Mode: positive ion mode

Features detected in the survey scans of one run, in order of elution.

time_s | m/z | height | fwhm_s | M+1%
114 | 111.023 | 1.1e1 | 8 | -
115 | 217.954 | 3.3e1 | 4 | -
115 | 275.005 | 1.2e1 | 4 | -
115 | 159.029 | 2.2e1 | 5 | -
116 | 170.042 | 5.3e1 | 4 | -
116 | 189.121 | 2.7e1 | 3 | -
116 | 131.037 | 9.1e0 | 5 | -
117 | 130.968 | 3.6e1 | 5 | -
119 | 121.065 | 1.5e1 | 3 | -
120 | 141.961 | 5.3e1 | 7 | -
120 | 114.969 | 1.0e1 | 3 | -
121 | 102.016 | 8.1e0 | 5 | -
121 | 143.957 | 1.3e1 | 2 | -
121 | 154.997 | 1.3e1 | 7 | -
121 | 186.953 | 1.2e1 | 6 | -
122 | 116.070 | 2.0e1 | 5 | -
123 | 117.936 | 8.1e0 | 4 | -
126 | 128.952 | 3.7e1 | 12 | -
126 | 114.968 | 1.3e1 | 6 | -
126 | 102.092 | 8.1e0 | 2 | -
127 | 141.957 | 6.0e1 | 6 | -
127 | 322.082 | 1.4e1 | 3 | -
127 | 117.931 | 8.1e0 | 4 | -
129 | 141.960 | 5.4e1 | 9 | -
130 | 123.041 | 1.1e1 | 3 | -
130 | 384.007 | 1.1e1 | 5 | -
130 | 102.087 | 1.0e1 | 3 | -
130 | 130.008 | 1.0e1 | 7 | -
131 | 143.957 | 1.0e1 | 6 | -
131 | 158.003 | 1.9e1 | 11 | -
131 | 385.021 | 9.1e0 | 4 | -
132 | 166.083 | 1.0e1 | 3 | -
132 | 145.048 | 1.0e1 | 5 | -
132 | 130.966 | 4.1e1 | 21 | -
133 | 317.177 | 1.3e1 | 4 | -
134 | 102.013 | 1.0e1 | 2 | -
135 | 306.049 | 1.2e1 | 4 | -
135 | 145.052 | 7.1e0 | 2 | -
137 | 203.138 | 3.0e1 | 2 | -
137 | 160.070 | 1.2e1 | 3 | -
139 | 139.039 | 9.1e0 | 2 | -
140 | 141.056 | 9.4e0 | 5 | -
140 | 157.999 | 2.0e1 | 10 | -
141 | 111.020 | 2.2e1 | 19 | -
141 | 283.131 | 3.6e1 | 3 | -
141 | 130.007 | 1.1e1 | 4 | -
143 | 215.137 | 1.7e1 | 5 | -
144 | 145.930 | 1.6e1 | 5 | -
145 | 102.014 | 9.1e0 | 5 | -
145 | 102.091 | 1.1e1 | 4 | -
145 | 111.987 | 9.1e0 | 4 | -
146 | 141.959 | 5.2e1 | 48 | -
148 | 156.963 | 8.1e0 | 8 | -
149 | 159.964 | 8.1e0 | 4 | -
149 | 128.953 | 4.0e1 | 10 | -
150 | 130.968 | 4.3e1 | 25 | -
150 | 434.157 | 2.0e1 | 4 | -
150 | 111.017 | 1.6e1 | 4 | -
151 | 116.071 | 1.6e1 | 3 | -
151 | 189.959 | 2.3e1 | 5 | -
151 | 143.956 | 1.5e1 | 3 | -
152 | 114.974 | 1.4e1 | 3 | -
153 | 158.000 | 2.3e1 | 6 | -
153 | 117.936 | 1.2e1 | 4 | -
154 | 110.019 | 7.1e0 | 5 | -
154 | 131.052 | 2.9e1 | 3 | -
154 | 452.168 | 2.1e1 | 3 | -
156 | 137.062 | 2.0e1 | 2 | -
156 | 115.970 | 1.4e1 | 3 | -
156 | 288.191 | 9.1e0 | 3 | -
157 | 158.006 | 2.4e1 | 5 | -
157 | 117.943 | 1.0e1 | 4 | -
157 | 112.958 | 1.0e1 | 9 | -
157 | 111.969 | 7.1e0 | 4 | -
157 | 434.151 | 3.8e1 | 3 | -
157 | 112.012 | 9.1e0 | 6 | -
158 | 111.019 | 1.9e1 | 8 | -
158 | 110.017 | 8.0e0 | 3 | -
160 | 203.135 | 3.9e1 | 3 | -
160 | 373.012 | 8.1e0 | 3 | -
162 | 123.043 | 1.2e1 | 4 | -
162 | 102.090 | 1.1e1 | 6 | -
162 | 130.007 | 9.1e0 | 5 | -
163 | 404.148 | 3.4e1 | 5 | -
163 | 202.106 | 2.7e1 | 4 | -
163 | 102.013 | 1.7e1 | 5 | -
164 | 111.981 | 1.1e1 | 7 | -
164 | 173.126 | 2.1e1 | 3 | -
166 | 158.002 | 3.0e1 | 19 | -
166 | 111.020 | 2.0e1 | 4 | -
166 | 281.137 | 1.3e1 | 5 | -
167 | 128.950 | 3.7e1 | 17 | -
167 | 404.142 | 4.4e1 | 3 | -
167 | 308.087 | 3.5e1 | 6 | -
167 | 330.994 | 3.3e1 | 3 | -
167 | 145.926 | 1.2e1 | 8 | -
167 | 275.015 | 1.1e1 | 3 | -
167 | 516.213 | 1.0e1 | 3 | -
170 | 155.001 | 1.0e1 | 6 | -
170 | 100.508 | 9.1e0 | 3 | -
